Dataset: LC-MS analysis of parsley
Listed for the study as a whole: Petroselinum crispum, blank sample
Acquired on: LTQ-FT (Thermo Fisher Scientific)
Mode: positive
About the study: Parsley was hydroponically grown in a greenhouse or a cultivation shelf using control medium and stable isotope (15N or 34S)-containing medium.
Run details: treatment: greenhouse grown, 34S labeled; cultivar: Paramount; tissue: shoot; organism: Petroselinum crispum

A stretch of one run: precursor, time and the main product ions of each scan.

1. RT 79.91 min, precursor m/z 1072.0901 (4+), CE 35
above 60% of base peak:
1234.7993
25-60%:
908.3739, 909.1719, 1292.9407
5-25%:
778.8212, 779.6089, 1027.3715, 1225.6914, 1235.7920, 1321.9137

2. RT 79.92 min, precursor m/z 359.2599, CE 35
above 60% of base peak:
341.2680
5-25%:
251.1349, 313.7015, 323.2498
below 5%:
151.0449, 215.1463, 271.0979, 303.2640, 328.8423, 331.2204

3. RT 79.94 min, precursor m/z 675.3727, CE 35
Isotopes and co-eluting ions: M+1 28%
above 60% of base peak:
533.4233, 534.4030, 583.3339, 657.5402
25-60%:
499.4268, 639.2957, 656.9107
5-25%:
565.4268, 601.1869, 617.4152

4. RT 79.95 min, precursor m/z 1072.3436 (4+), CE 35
above 60% of base peak:
908.5979, 1234.9648, 1292.7289
25-60%:
1321.5603
5-25%:
409.3943, 786.6529, 870.9429, 882.1523, 1215.8839, 1259.9017

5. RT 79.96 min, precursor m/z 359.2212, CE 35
above 60% of base peak:
341.3296
5-25%:
148.9841, 251.2601, 323.3483
below 5%:
215.1497, 263.3069, 286.3116, 310.7864, 342.0387, 350.6825

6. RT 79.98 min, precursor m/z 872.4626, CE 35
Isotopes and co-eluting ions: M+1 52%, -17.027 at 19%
above 60% of base peak:
500.2775, 658.0952, 676.2280
25-60%:
565.4444, 640.2498, 675.3907
5-25%:
499.5305, 584.5201, 658.8234, 667.3093

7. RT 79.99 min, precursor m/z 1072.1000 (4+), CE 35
above 60% of base peak:
1234.9719
25-60%:
908.5076, 1030.8738, 1259.2412, 1292.4106
5-25%:
508.3237, 842.8860, 844.6442, 1025.6167, 1300.5996

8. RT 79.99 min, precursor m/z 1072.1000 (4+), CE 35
above 60% of base peak:
909.3820, 1234.8981, 1292.9026
25-60%:
908.3909, 1235.8229
5-25%:
845.1091, 870.3323, 910.1100, 1259.8621, 1322.0104

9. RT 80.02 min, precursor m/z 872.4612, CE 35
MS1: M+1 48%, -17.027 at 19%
above 60% of base peak:
658.4037, 675.9139
25-60%:
640.3740, 676.5256
5-25%:
408.3981, 411.2452, 447.4614, 499.0429, 795.4409, 855.5771

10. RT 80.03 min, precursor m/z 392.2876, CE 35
above 60% of base peak:
149.0660, 374.2521
25-60%:
149.8948, 280.0105
5-25%:
167.0255, 167.9353, 191.1925, 343.2571, 346.2350, 375.3227

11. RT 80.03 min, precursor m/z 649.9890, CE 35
above 60% of base peak:
631.4992
5-25%:
270.9487, 438.3568, 463.1206, 534.2474, 547.1663, 561.4320, 598.9749, 606.7740, 613.5944

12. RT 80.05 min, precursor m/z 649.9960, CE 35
above 60% of base peak:
631.4819
25-60%:
271.2610, 350.1748, 423.3560, 575.4515
5-25%:
229.1716, 379.2904, 463.3297, 485.4781, 520.4644

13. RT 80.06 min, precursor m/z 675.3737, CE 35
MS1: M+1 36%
above 60% of base peak:
658.3350
25-60%:
500.4469, 584.5152
5-25%:
333.0349, 501.5130, 515.3018, 534.2992, 535.3591, 566.3365, 640.5206

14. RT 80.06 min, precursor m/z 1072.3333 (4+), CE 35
above 60% of base peak:
910.0730, 1234.8936, 1236.1309, 1293.4097
25-60%:
409.1522, 508.2961, 845.3531, 909.0098, 1235.5145, 1260.2581

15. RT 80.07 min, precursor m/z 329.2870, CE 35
above 60% of base peak:
311.1387
25-60%:
253.0419
5-25%:
174.9590, 176.9245, 237.1388, 250.9336, 255.1724, 270.2348, 282.9931, 297.0047

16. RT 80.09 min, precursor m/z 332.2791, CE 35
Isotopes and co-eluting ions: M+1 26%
above 60% of base peak:
287.1617, 315.1461
25-60%:
203.1266, 269.1826
5-25%:
192.0542, 195.1167, 255.1813, 297.1362, 298.1186, 304.1777

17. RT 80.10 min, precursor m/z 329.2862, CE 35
above 60% of base peak:
311.1472
25-60%:
252.8655
5-25%:
175.0354, 237.2320, 250.9451, 255.0765, 269.0924, 270.1323, 301.2159
below 5%:
283.1968

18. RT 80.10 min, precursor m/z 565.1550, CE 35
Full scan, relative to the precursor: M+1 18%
above 60% of base peak:
271.1443
25-60%:
433.0071
below 5%:
313.3812, 355.4160, 365.3598, 403.0042, 504.9963, 507.1747, 546.5526, 547.5604

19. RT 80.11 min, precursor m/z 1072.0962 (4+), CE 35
above 60% of base peak:
909.3390, 1235.9456, 1293.3403
25-60%:
910.3790, 1234.9412, 1260.2759
5-25%:
409.2833, 844.5740, 845.8541, 1322.3546

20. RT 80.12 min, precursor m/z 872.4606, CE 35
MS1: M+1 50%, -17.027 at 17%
above 60% of base peak:
657.2971, 675.3395
25-60%:
499.3399, 639.3525
5-25%:
332.9869, 481.4583, 501.2956, 531.1437, 758.2888, 819.2991

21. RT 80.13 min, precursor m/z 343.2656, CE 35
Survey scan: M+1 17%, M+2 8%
above 60% of base peak:
325.2222
below 5%:
151.1214, 177.0207, 207.2465, 217.1684, 243.1913, 247.2358, 307.3049, 314.3860

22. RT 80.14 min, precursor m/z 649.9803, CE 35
above 60% of base peak:
631.4429
25-60%:
271.0171, 595.4658
5-25%:
339.4158, 351.1816, 354.8717, 550.5303, 605.1799, 613.5218, 632.3770

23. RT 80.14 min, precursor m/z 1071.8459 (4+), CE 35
above 60% of base peak:
908.6560, 909.5900, 1234.9219, 1260.3342, 1292.9534
25-60%:
409.3472, 1235.7437, 1236.5662, 1293.6870, 1322.1095

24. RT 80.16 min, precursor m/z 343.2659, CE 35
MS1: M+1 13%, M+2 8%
above 60% of base peak:
325.2110
below 5%:
151.0946, 177.1086, 191.0508, 207.0719, 217.1071, 243.2049, 269.2319, 307.2153, 314.3775

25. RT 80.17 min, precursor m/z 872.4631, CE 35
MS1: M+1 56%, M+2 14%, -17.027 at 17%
above 60% of base peak:
657.4020, 675.4833
25-60%:
499.3213, 639.4458
5-25%:
445.2108, 455.0685, 565.4643, 583.0574, 742.5098, 801.3874

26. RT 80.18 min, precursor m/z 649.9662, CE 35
above 60% of base peak:
271.1667, 589.2420, 613.4661, 632.2988
25-60%:
392.8962, 508.3055, 593.3506, 594.5034, 625.8856, 631.0547

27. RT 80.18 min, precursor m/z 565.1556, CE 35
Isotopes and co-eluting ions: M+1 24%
above 60% of base peak:
271.1147
25-60%:
432.9427
5-25%:
547.3245
below 5%:
313.2547, 403.0659, 518.3734, 520.7044, 528.9153, 546.2853

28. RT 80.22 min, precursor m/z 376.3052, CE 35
above 60% of base peak:
151.0404, 341.1876, 358.4446
25-60%:
313.2949, 318.0029, 319.3153, 320.0694, 333.3117, 366.7941
5-25%:
338.9570

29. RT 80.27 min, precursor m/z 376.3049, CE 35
above 60% of base peak:
151.0815
25-60%:
341.3455, 358.3363
5-25%:
191.0979, 226.1731, 279.2321, 285.2279, 302.8539, 330.3087, 359.3293

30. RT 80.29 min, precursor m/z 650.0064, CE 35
above 60% of base peak:
271.0298, 631.4289, 632.4325
25-60%:
361.1773
5-25%:
308.2018, 389.1482, 487.6566, 503.2650, 561.7529, 619.1528

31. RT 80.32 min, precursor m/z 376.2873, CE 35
above 60% of base peak:
151.1239, 341.0085
25-60%:
358.4366
5-25%:
191.1900, 272.2351, 313.1184, 326.6984, 348.1402, 359.2394, 367.9068

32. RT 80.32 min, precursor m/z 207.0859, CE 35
above 60% of base peak:
150.9962, 189.0864
25-60%:
129.0154, 133.0466, 145.0907, 146.8387, 176.0507
5-25%:
88.9657, 177.1063, 179.0542

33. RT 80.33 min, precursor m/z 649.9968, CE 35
above 60% of base peak:
613.8581, 631.3284
25-60%:
223.2646, 261.1780, 390.1249, 392.2557, 464.4017, 547.5162, 595.1970, 615.0358

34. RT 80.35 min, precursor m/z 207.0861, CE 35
above 60% of base peak:
151.0950, 189.0276
25-60%:
128.9652, 133.0484, 145.0213, 146.9859, 176.0613
5-25%:
89.0415, 177.0342, 179.1421

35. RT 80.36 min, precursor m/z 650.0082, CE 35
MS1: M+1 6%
above 60% of base peak:
631.3383
25-60%:
271.0781, 632.4777
5-25%:
217.0107, 223.2433, 333.3474, 336.9500, 487.5739, 614.4425, 617.2276

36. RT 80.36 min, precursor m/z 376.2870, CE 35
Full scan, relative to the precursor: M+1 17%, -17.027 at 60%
above 60% of base peak:
151.0400, 358.3616
25-60%:
319.8716, 341.2317, 367.1471
5-25%:
263.0046, 316.3913, 327.3703, 332.3630, 357.3153

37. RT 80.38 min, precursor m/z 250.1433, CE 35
above 60% of base peak:
136.0410, 232.1824
25-60%:
151.0855, 180.0135, 186.0753, 204.0122, 222.2278
5-25%:
162.0919, 193.1020, 240.9312

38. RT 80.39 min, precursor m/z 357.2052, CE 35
above 60% of base peak:
339.2979
5-25%:
165.0496, 268.9522
below 5%:
161.1689, 255.1254, 257.2683, 298.0985, 299.1266, 321.0964, 325.0341

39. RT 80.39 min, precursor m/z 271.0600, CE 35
above 60% of base peak:
253.0687
25-60%:
152.9157, 203.0163
5-25%:
156.8908, 187.1262, 193.1194, 211.0773, 225.0702, 229.1310, 243.0360

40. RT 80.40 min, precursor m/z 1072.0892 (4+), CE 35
above 60% of base peak:
908.5731, 1234.8346, 1292.6538
25-60%:
842.8179, 845.0570, 909.5270, 1226.0442, 1238.1566, 1248.4553, 1449.4987

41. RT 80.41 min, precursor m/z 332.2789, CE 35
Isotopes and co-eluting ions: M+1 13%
above 60% of base peak:
191.0332, 297.2205
25-60%:
313.3712, 314.2196, 315.1104
5-25%:
169.0844, 253.9638, 254.8704, 286.3082, 304.2845

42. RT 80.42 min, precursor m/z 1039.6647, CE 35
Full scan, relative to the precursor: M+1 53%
above 60% of base peak:
520.2349
25-60%:
502.4146
5-25%:
703.2442
below 5%:
319.0958, 534.2850, 555.3882, 644.3916, 877.5947, 881.3573, 895.4855

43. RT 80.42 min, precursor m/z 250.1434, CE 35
above 60% of base peak:
180.2078, 208.2419, 232.2438, 235.0233
25-60%:
107.0173, 158.1610, 176.1432, 186.0613, 194.0988, 219.1412

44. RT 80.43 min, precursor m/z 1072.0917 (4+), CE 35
above 60% of base peak:
908.4692, 1234.6113, 1235.4258, 1259.1248, 1292.0457
25-60%:
844.5293, 845.2705, 909.4709, 1315.0286
5-25%:
1054.0291

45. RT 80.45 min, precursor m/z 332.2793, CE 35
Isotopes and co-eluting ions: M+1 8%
above 60% of base peak:
191.1653, 297.1854
25-60%:
313.2928, 314.0283, 314.8974
5-25%:
134.8790, 252.8386, 272.0097, 273.0107, 285.9496

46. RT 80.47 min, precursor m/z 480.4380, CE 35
above 60% of base peak:
449.8002, 462.2879
25-60%:
419.8174, 452.1984, 463.0007
5-25%:
175.0698, 228.2830, 229.2280, 305.1830, 439.4562

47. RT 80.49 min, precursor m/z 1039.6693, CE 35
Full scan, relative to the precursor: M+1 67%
above 60% of base peak:
520.2432, 521.3412
25-60%:
502.3917, 503.4482
5-25%:
534.3536, 702.9861, 703.9091, 704.5681
below 5%:
586.4619, 645.3570

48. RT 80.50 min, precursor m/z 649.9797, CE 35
above 60% of base peak:
631.4332
25-60%:
223.1192, 272.0631, 367.2050, 391.2271, 600.5740, 613.4908
5-25%:
301.2943, 341.3362, 470.9105

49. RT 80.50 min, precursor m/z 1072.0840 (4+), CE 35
above 60% of base peak:
908.6851, 909.4589, 1234.8510, 1292.7288
25-60%:
1107.5779, 1235.7390, 1260.1434, 1321.8058
5-25%:
409.3938, 1169.6102

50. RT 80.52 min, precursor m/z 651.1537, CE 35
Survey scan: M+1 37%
above 60% of base peak:
271.0497, 519.0353
5-25%:
433.0652
below 5%:
313.0923, 403.2957, 475.0130, 565.1052, 632.8203

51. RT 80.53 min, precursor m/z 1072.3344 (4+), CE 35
above 60% of base peak:
908.5262, 1234.7988, 1292.6289
25-60%:
844.1918, 909.5105, 1277.7725, 1321.3900
5-25%:
843.2847, 1260.0446, 1301.0804

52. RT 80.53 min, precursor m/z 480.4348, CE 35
above 60% of base peak:
462.3980
25-60%:
339.2436, 423.2916, 431.2873
5-25%:
337.3026, 352.3634, 368.3079, 411.9737, 452.8835, 463.2653

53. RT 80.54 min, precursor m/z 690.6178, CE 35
above 60% of base peak:
344.4248, 609.0113, 628.6234, 632.1711, 644.6850, 672.2936
25-60%:
502.2822, 560.1942, 609.6169, 672.9189

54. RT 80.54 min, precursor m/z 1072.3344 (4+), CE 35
above 60% of base peak:
908.7812, 909.5865, 1235.5367, 1292.8489
25-60%:
409.2295, 900.0765, 1234.6028, 1259.4868, 1321.8284
5-25%:
508.5277

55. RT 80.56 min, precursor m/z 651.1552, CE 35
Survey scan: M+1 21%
above 60% of base peak:
271.0422, 519.2225
below 5%:
313.0775, 403.1483, 433.1047, 475.1810, 501.1238, 518.5959, 564.9720, 632.6790

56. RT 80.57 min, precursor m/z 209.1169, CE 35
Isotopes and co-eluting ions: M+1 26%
above 60% of base peak:
194.0403
25-60%:
167.9813
5-25%:
177.0359, 181.0740
below 5%:
121.0435, 149.1266, 162.0448, 178.0520, 191.1156

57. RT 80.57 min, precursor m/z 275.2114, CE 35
above 60% of base peak:
257.1505
5-25%:
175.0348, 177.0887, 182.9754, 215.0983, 229.1328, 230.9625, 238.9606, 258.0342, 259.8528

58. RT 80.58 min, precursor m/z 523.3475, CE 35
above 60% of base peak:
184.0116, 186.1459, 505.4431
25-60%:
185.0551
5-25%:
187.1484, 503.4612
below 5%:
345.3075, 393.3475, 463.0318, 465.5532

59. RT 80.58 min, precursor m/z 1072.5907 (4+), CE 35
above 60% of base peak:
909.6049, 1234.9268, 1293.0186
25-60%:
908.8531, 1260.5342, 1321.9679
5-25%:
779.4041, 1235.8489, 1293.7061, 1357.9269

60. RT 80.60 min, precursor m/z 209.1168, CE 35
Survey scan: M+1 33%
above 60% of base peak:
194.0361
25-60%:
167.9937
5-25%:
177.0720, 181.1141
below 5%:
121.0804, 149.0948, 178.0807, 179.0706, 191.1678

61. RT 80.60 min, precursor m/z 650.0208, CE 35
above 60% of base peak:
631.2765
25-60%:
271.0776, 487.4360, 488.3812, 613.2593
5-25%:
275.0964, 427.2173, 541.6406, 575.2553, 614.3882

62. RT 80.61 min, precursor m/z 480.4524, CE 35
above 60% of base peak:
462.0767
25-60%:
199.1232, 349.0422, 351.1986, 394.7704, 420.2503, 423.1780, 431.1286, 435.3603, 437.2904

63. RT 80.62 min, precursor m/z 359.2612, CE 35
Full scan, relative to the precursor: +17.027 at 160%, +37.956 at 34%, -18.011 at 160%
above 60% of base peak:
341.3395
5-25%:
106.0071, 206.9365, 283.2498, 323.3189, 331.3483, 342.0541
below 5%:
177.1011, 196.9383, 317.1883

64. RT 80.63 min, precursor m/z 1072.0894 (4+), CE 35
above 60% of base peak:
843.0427, 908.6400, 1292.4596
25-60%:
1234.4479, 1235.4088
5-25%:
409.2595, 844.3427, 950.5154, 1000.1277, 1259.2648

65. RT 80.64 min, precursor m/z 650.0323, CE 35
above 60% of base peak:
487.4060, 631.3396, 632.4827
25-60%:
271.0880, 591.3001, 592.9290, 613.3992
5-25%:
240.9738, 475.3045, 576.9521

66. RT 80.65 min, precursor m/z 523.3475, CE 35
above 60% of base peak:
184.0273, 505.4470
25-60%:
185.0370, 186.0638
5-25%:
186.9539, 503.4711
below 5%:
307.3666, 347.2460, 415.6906, 504.3351

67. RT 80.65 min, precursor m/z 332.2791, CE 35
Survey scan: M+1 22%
above 60% of base peak:
287.1595, 315.2044
25-60%:
203.0773, 269.0558
5-25%:
259.0037, 273.3323, 289.1653, 298.1108, 305.2969, 316.3920

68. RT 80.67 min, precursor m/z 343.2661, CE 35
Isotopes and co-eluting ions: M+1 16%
above 60% of base peak:
325.2015
below 5%:
307.3475, 314.2865, 315.2696

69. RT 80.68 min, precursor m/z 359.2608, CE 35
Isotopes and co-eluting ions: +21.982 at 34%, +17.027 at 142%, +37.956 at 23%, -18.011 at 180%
above 60% of base peak:
341.3671
5-25%:
206.7672, 238.9091, 296.8505, 299.2236, 314.0584, 323.2075
below 5%:
245.1667, 314.7798, 336.6609

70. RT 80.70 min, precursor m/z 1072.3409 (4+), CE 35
above 60% of base peak:
909.3871, 1293.3457
25-60%:
845.6144, 910.2655, 1234.5983, 1235.2854, 1236.4746
5-25%:
508.4340, 1260.5769, 1322.1646

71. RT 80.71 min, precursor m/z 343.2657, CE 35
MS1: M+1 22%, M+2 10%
above 60% of base peak:
325.2017
below 5%:
307.2648, 314.3907

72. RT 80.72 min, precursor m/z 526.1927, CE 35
above 60% of base peak:
318.2801, 508.6818
25-60%:
295.1398, 319.2921, 361.8237, 379.3275, 463.2041, 478.2877, 480.1674, 509.3943

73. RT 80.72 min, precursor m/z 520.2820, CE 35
above 60% of base peak:
183.9904, 502.3523

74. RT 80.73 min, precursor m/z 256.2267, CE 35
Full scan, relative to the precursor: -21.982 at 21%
above 60% of base peak:
221.1350, 238.2755
25-60%:
203.2121, 239.2234
5-25%:
228.0537
below 5%:
110.8498, 121.1423, 129.9276, 143.1338, 155.1066

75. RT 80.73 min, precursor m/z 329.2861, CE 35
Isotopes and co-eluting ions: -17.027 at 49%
above 60% of base peak:
311.0831
25-60%:
252.9579
5-25%:
174.9679, 229.1607, 251.0379, 255.2315, 270.0271, 293.2397, 297.1559
below 5%:
312.1657

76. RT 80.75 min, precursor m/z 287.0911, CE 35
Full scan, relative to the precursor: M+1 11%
above 60% of base peak:
202.9553
5-25%:
202.2149
below 5%:
200.9693, 215.0883, 255.2721, 269.2515

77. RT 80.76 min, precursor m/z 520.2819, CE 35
above 60% of base peak:
184.0014, 502.3245
below 5%:
321.1954, 395.0580

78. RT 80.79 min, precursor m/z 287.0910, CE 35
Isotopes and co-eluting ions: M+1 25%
above 60% of base peak:
203.0041
5-25%:
202.1314
below 5%:
200.9911, 214.9940, 255.2210, 269.2594, 277.8604

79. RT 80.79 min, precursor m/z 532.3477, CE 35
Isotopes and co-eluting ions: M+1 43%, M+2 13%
above 60% of base peak:
353.3317, 497.1451, 514.1810
25-60%:
261.1709, 487.2600, 514.8508
5-25%:
252.0041, 253.2580, 288.2938, 486.2562

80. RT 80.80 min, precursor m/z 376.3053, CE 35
above 60% of base peak:
150.9996
25-60%:
341.3312, 358.1640, 359.0646
5-25%:
133.1187, 285.2783, 320.0752, 331.4121, 343.9273, 362.1689

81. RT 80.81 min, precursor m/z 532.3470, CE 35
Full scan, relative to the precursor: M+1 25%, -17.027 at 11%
above 60% of base peak:
497.3698
25-60%:
353.3811, 514.4308
5-25%:
260.9851, 368.8898, 387.9760, 400.2373, 431.1826, 467.3933, 487.2341

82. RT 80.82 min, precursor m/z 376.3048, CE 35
above 60% of base peak:
151.0928
25-60%:
341.0737, 358.3358
5-25%:
270.2661, 276.2539, 289.2974, 295.3259, 320.1508, 322.1723, 359.1910

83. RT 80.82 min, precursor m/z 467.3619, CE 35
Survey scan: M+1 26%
above 60% of base peak:
449.2993
25-60%:
234.0630, 250.9717, 295.1678, 407.2560
5-25%:
237.1729, 304.8929, 353.1780, 393.2930, 431.5113

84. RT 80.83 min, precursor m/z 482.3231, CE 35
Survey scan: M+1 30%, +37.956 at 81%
above 60% of base peak:
464.3663
25-60%:
184.0284
below 5%:
421.9997, 446.3821

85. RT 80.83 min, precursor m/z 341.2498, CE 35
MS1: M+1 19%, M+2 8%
above 60% of base peak:
323.2208
5-25%:
247.2704
below 5%:
121.1085, 135.0620, 149.1108, 217.1696, 243.1478, 295.1698, 299.2385, 305.2531

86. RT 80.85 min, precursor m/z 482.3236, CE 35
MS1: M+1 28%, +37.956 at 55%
above 60% of base peak:
464.3349
25-60%:
184.0143

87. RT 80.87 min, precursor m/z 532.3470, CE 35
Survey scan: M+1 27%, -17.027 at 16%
above 60% of base peak:
498.3475
25-60%:
435.6634, 515.4435
5-25%:
174.8220, 249.1140, 363.2340, 429.0021, 445.4983, 488.2177, 518.2982

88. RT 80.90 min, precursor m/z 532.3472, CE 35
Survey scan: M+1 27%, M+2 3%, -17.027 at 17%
above 60% of base peak:
354.1387, 497.8389, 515.3202
25-60%:
255.0254, 498.5220
5-25%:
173.1637, 445.1979, 465.9201, 474.3651, 488.2931

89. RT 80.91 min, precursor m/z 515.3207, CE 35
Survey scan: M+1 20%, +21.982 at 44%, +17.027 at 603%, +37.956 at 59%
above 60% of base peak:
497.3414
25-60%:
261.2732, 353.2290, 383.0585, 461.7634, 479.3478
5-25%:
209.1556, 211.2096, 357.2718, 443.2817

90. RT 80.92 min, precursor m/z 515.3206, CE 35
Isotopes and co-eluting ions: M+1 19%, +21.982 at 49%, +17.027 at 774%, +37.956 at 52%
above 60% of base peak:
497.3282
25-60%:
479.4176
5-25%:
279.2305, 309.3033, 363.2621, 381.3555, 400.9406, 405.3333, 455.4225, 483.2131

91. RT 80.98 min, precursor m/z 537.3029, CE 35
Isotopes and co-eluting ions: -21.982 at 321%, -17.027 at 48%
above 60% of base peak:
203.0897, 375.4297
25-60%:
259.2183, 519.2136
5-25%:
185.0215, 203.9139, 349.1486, 376.3342, 477.3151, 501.8054

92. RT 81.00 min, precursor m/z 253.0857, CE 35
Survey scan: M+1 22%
above 60% of base peak:
150.9705
5-25%:
128.9969, 140.9621, 197.1482, 225.1465, 235.1609, 238.1493
below 5%:
103.0300, 207.2013, 208.8813

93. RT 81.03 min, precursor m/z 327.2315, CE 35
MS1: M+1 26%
above 60% of base peak:
309.2328
25-60%:
189.0653, 191.1054, 203.1378, 243.2275, 271.1660
5-25%:
215.1588, 217.1470, 229.1550, 257.2003

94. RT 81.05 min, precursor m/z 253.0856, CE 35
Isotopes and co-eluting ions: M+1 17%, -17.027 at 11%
above 60% of base peak:
150.9259
25-60%:
197.0770
5-25%:
128.9178, 141.1756, 169.1050, 207.0969, 225.1519, 235.0995, 238.0748
below 5%:
152.0136

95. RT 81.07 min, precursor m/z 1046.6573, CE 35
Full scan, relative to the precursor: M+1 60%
above 60% of base peak:
466.5295
25-60%:
409.0123, 668.4413, 719.2630, 738.0007, 755.3531, 849.5970, 922.4404, 942.5298, 1028.7465

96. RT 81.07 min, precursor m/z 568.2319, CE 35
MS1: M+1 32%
above 60% of base peak:
406.0345
5-25%:
332.1539, 333.3600, 376.1683
below 5%:
347.7060, 388.3175, 487.2050, 509.5223, 550.1625, 558.2730

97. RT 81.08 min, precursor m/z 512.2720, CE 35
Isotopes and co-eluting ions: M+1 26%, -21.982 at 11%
above 60% of base peak:
433.2827, 495.3571
25-60%:
185.0093, 253.1667, 412.4719, 435.2112, 463.1011, 471.0249, 484.4397, 494.1929

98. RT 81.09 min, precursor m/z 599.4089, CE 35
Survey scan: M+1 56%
above 60% of base peak:
507.3707, 553.2018
25-60%:
581.3672
5-25%:
221.1890, 261.2682, 286.2213, 377.3062, 391.4352, 393.2592, 425.4136

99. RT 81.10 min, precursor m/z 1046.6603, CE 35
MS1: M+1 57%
above 60% of base peak:
597.4380, 653.7565, 883.9573
25-60%:
511.7500, 866.2788, 901.9994, 977.2302

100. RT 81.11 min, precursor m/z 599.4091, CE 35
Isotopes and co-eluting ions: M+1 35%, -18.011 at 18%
above 60% of base peak:
507.3704, 553.2419
25-60%:
391.3203, 581.3391
5-25%:
221.1116, 286.3347, 425.2654, 517.5080, 543.6221, 563.6458
